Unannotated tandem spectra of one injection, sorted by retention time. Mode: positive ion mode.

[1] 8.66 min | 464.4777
MAJOR [over 50%]: 447.4058
MODERATE [10 to 50%]: 144.9227 177.1128 195.1226 239.1474 341.3485 367.1855 445.4010 448.4096 449.3943

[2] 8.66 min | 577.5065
MAJOR [over 50%]: 568.9352
MODERATE [10 to 50%]: 115.1107 173.1533 261.1042 337.1012 338.1070 365.1333 569.4380 569.9377 571.4126

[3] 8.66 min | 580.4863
MAJOR [over 50%]: 569.4366 577.4479 577.9487
MODERATE [10 to 50%]: 117.0890 173.1535 289.2384 568.9346 571.4112 571.9088 578.4503

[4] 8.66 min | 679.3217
MAJOR [over 50%]: 365.1360
MODERATE [10 to 50%]: 337.1059 338.1081 366.1390
MINOR [up to 10%]: 367.1403

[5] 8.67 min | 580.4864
MAJOR [over 50%]: 569.4344 577.9462 578.4482
MODERATE [10 to 50%]: 115.1108 173.1534 568.9328 571.4136 571.9114 577.4478 578.9426

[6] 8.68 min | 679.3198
MAJOR [over 50%]: 365.1356
MODERATE [10 to 50%]: 337.1062 338.1073 366.1383
MINOR [up to 10%]: 243.0947 367.1412 677.4591

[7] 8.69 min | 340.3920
MAJOR [over 50%]: 105.0341 163.0753 338.1076
MINOR [up to 10%]: 157.0098 163.1092 175.1405 256.2642 290.1961

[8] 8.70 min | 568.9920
MAJOR [over 50%]: 115.1118 173.1528 174.1571 231.1954 233.1719 241.1973 272.1984 327.7652
MODERATE [10 to 50%]: 347.2827 464.3670

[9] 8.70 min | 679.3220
MAJOR [over 50%]: 337.1047 365.1356
MODERATE [10 to 50%]: 338.1085 366.1382
MINOR [up to 10%]: 339.1038 367.1396 677.4688

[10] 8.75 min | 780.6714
MAJOR [over 50%]: 231.1942 365.1325
MODERATE [10 to 50%]: 115.1104 173.1546 291.2191 308.8331 337.1018 366.1306 772.0716 772.5834

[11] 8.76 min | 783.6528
MAJOR [over 50%]: 365.1370 780.5917 781.0919 781.5961
MODERATE [10 to 50%]: 115.1132 117.0910 173.1546 337.0971 366.1396 782.0959

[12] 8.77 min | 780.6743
MAJOR [over 50%]: 365.1344
MODERATE [10 to 50%]: 173.1550 175.1359 233.1703 337.1084 366.1389 772.0378 772.0835 772.5751 777.5728

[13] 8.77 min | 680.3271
MAJOR [over 50%]: 365.1358
MODERATE [10 to 50%]: 337.1052 338.1085 366.1399
MINOR [up to 10%]: 367.1426

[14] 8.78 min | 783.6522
MAJOR [over 50%]: 365.1346 780.5969 781.0978 781.5950 782.0885
MODERATE [10 to 50%]: 117.0923 173.1518 175.1337 338.1047 366.1371

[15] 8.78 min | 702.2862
MAJOR [over 50%]: 365.1353 371.0999
MODERATE [10 to 50%]: 223.0632 225.0436 297.0790 299.0627 355.0716 372.1040 429.0899 445.1171

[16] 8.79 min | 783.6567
MAJOR [over 50%]: 365.1348 780.5889 781.0914
MODERATE [10 to 50%]: 175.1352 233.1710 337.1054 338.1173 366.1401 781.5892 782.0811

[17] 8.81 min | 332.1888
MAJOR [over 50%]: 149.0587
MODERATE [10 to 50%]: 105.0333 150.0621
MINOR [up to 10%]: 107.9623 141.0901 148.0459 173.0079 207.1317 211.1455 267.1638

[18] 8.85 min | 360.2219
MAJOR [over 50%]: 163.0752
MODERATE [10 to 50%]: 105.0340 164.0789
MINOR [up to 10%]: 106.0365

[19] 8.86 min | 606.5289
MAJOR [over 50%]: 597.9584 598.4609
MODERATE [10 to 50%]: 173.1517 231.2027 269.7169 301.2135 598.9631 601.4233 604.3790 604.5159

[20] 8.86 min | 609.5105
MAJOR [over 50%]: 606.4699 606.9716
MODERATE [10 to 50%]: 173.1507 423.3632 597.9526 598.4553 598.9548 600.4329 607.4745 607.9685

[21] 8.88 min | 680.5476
MAJOR [over 50%]: 337.1052 365.1364
MODERATE [10 to 50%]: 338.1079 366.1390 663.4594
MINOR [up to 10%]: 147.1203 367.1419 383.1429 439.2050 664.4570

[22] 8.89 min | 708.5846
MAJOR [over 50%]: 365.1354
MODERATE [10 to 50%]: 366.1380 383.1433 663.4507
MINOR [up to 10%]: 307.1150 367.1395 439.2036 440.1992 495.2724 664.4466

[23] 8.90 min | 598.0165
MAJOR [over 50%]: 173.1540
MODERATE [10 to 50%]: 174.1547 175.1326 185.1328 231.1936 233.1752 243.1753 269.7170 299.2504 405.3117

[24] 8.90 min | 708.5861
MAJOR [over 50%]: 365.1362
MODERATE [10 to 50%]: 366.1392 663.4487
MINOR [up to 10%]: 251.0529 383.1404 439.2035 440.2041 495.2669 664.4585 665.4601

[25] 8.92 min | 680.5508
MAJOR [over 50%]: 365.1360
MODERATE [10 to 50%]: 337.1046 338.1112 366.1391 383.1402 439.2035 663.4537 664.4583
MINOR [up to 10%]: 327.0782 367.1405

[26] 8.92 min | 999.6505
MAJOR [over 50%]: 337.1035
MODERATE [10 to 50%]: 338.1071 685.4307 686.4471
MINOR [up to 10%]: 217.0890 233.1775 339.1203 521.7745 533.8833 997.7540

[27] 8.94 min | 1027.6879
MAJOR [over 50%]: 365.1362
MODERATE [10 to 50%]: 366.1410 685.4376 686.4464
MINOR [up to 10%]: 74.9232 181.9464 184.8921 197.1291 366.1901 463.2794

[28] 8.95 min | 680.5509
MAJOR [over 50%]: 365.1363 663.4514
MODERATE [10 to 50%]: 327.0773 337.1051 338.1060 366.1385 383.1392 439.2038 495.2606 664.4559

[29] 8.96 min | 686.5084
MAJOR [over 50%]: 155.0750 264.1847 365.1292 666.4523 678.0060
MODERATE [10 to 50%]: 115.0788 157.1218 290.7265 563.3954 680.4725

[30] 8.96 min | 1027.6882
MAJOR [over 50%]: 365.1344
MODERATE [10 to 50%]: 366.1383 685.4357
MINOR [up to 10%]: 243.0948 367.1385 495.2635 496.2607 551.3210 603.4499 686.4362

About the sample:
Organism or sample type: Homo sapiens
Acquired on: maXis
Material: skin swab
Dataset: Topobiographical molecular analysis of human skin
